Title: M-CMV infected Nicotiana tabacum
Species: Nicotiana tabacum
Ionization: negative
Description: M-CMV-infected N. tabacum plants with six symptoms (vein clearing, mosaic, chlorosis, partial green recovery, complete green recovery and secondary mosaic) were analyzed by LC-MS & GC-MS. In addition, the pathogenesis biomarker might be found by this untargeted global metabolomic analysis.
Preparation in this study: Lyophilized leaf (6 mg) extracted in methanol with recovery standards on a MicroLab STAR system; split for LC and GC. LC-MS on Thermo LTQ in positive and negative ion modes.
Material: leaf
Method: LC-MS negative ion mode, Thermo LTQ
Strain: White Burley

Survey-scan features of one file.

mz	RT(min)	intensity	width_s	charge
661.8	5.70	8.5e3	12	-
819.3	5.70	8.0e3	5	-
774.3	5.71	2.1e5	7	1
346.4	5.71	1.1e5	51	-
772.8	5.71	9.5e4	3	-
759.7	5.71	3.1e4	49	-
685.6	5.71	2.3e4	7	-
400.5	5.71	2.0e4	6	-
514.4	5.71	1.3e4	7	-
749.6	5.71	7.6e3	2	-
353.1	5.71	7.3e3	14	-
792.7	5.71	6.7e3	6	-
936.8	5.72	1.9e4	7	-
185.1	5.72	1.5e4	98	-
720.9	5.72	7.4e3	2	-
816.6	5.72	7.0e3	3	-
721.5	5.73	2.6e4	3	-
515.4	5.73	7.4e3	3	1
820.3	5.73	6.6e3	3	-
830.8	5.73	6.1e3	4	-
956.0	5.73	1.9e4	2	-
663.9	5.73	8.4e3	3	-
697.3	5.73	8.3e3	2	-
818.8	5.73	5.7e3	7	-
835.6	5.73	5.7e3	3	-
318.6	5.74	4.3e6	2	1
317.6	5.74	1.0e6	3	-
637.7	5.74	3.6e5	2	1
635.5	5.74	5.0e4	2	-
676.5	5.74	2.7e4	2	1
710.9	5.74	2.7e4	3	-
664.5	5.74	2.5e4	2	1
764.6	5.74	2.2e4	2	1
364.3	5.74	2.2e4	2	1
653.4	5.74	2.2e4	3	1
722.5	5.74	2.1e4	3	-
954.2	5.74	1.7e4	3	-
447.5	5.74	1.5e4	50	-
953.5	5.74	1.5e4	2	-
836.1	5.74	7.8e3	5	1
416.4	5.74	7.5e3	2	-
857.0	5.74	6.0e3	5	-
317.1	5.75	3.8e5	2	-
636.6	5.75	1.6e5	2	-
315.8	5.75	1.9e4	3	-
675.8	5.75	1.3e4	2	-
763.8	5.75	9.5e3	2	-
883.1	5.75	7.4e3	6	-
668.5	5.75	6.0e3	6	-
317.9	5.75	9.1e5	3	-
387.4	5.75	8.0e3	2	1
599.3	5.76	2.0e4	3	1
908.2	5.76	9.3e3	3	-
452.5	5.76	6.3e3	2	-
594.1	5.77	1.5e4	2	-
186.1	5.77	1.9e4	74	-
283.4	5.78	1.5e6	2	1
641.2	5.78	2.2e4	3	1
568.1	5.78	1.6e4	2	-
329.2	5.78	1.4e4	2	-
629.3	5.78	1.2e4	2	-
729.4	5.78	8.2e3	2	-
615.2	5.78	6.2e3	3	1
901.7	5.78	5.7e3	3	-
566.4	5.79	1.1e4	2	-
640.5	5.79	6.4e3	2	-
679.3	5.80	9.0e3	2	-
667.3	5.80	8.0e3	7	-
697.6	5.80	6.9e3	4	-
277.4	5.80	6.3e3	2	1
661.8	5.80	8.4e3	12	-
653.5	5.81	1.3e4	2	1
658.9	5.81	5.8e3	3	-
659.6	5.82	2.9e4	3	-
761.7	5.82	1.1e4	41	-
883.7	5.82	1.0e4	7	-
811.7	5.82	6.2e3	4	1
179.0	5.83	3.9e4	182	-
660.7	5.83	2.2e4	4	-
309.5	5.83	8.3e3	2	1
355.2	5.83	6.7e3	6	-
873.6	5.83	2.1e4	49	-
712.6	5.83	1.8e4	7	-
670.9	5.83	1.5e4	2	1
374.7	5.84	1.6e4	3	-
713.7	5.84	1.4e4	4	-
419.3	5.84	1.0e4	4	-
869.7	5.84	9.7e3	2	-
876.8	5.84	7.3e3	4	-
803.0	5.84	7.3e3	2	1
431.4	5.84	7.0e3	3	-
662.1	5.84	6.1e3	4	-
788.7	5.84	5.7e3	7	-
400.9	5.85	1.5e6	3	1
357.1	5.85	7.6e5	3	1
715.2	5.85	3.0e5	3	1
356.4	5.85	1.3e5	3	-
398.7	5.85	2.3e4	2	-
789.6	5.85	2.1e4	7	1
599.4	5.85	7.2e3	3	-
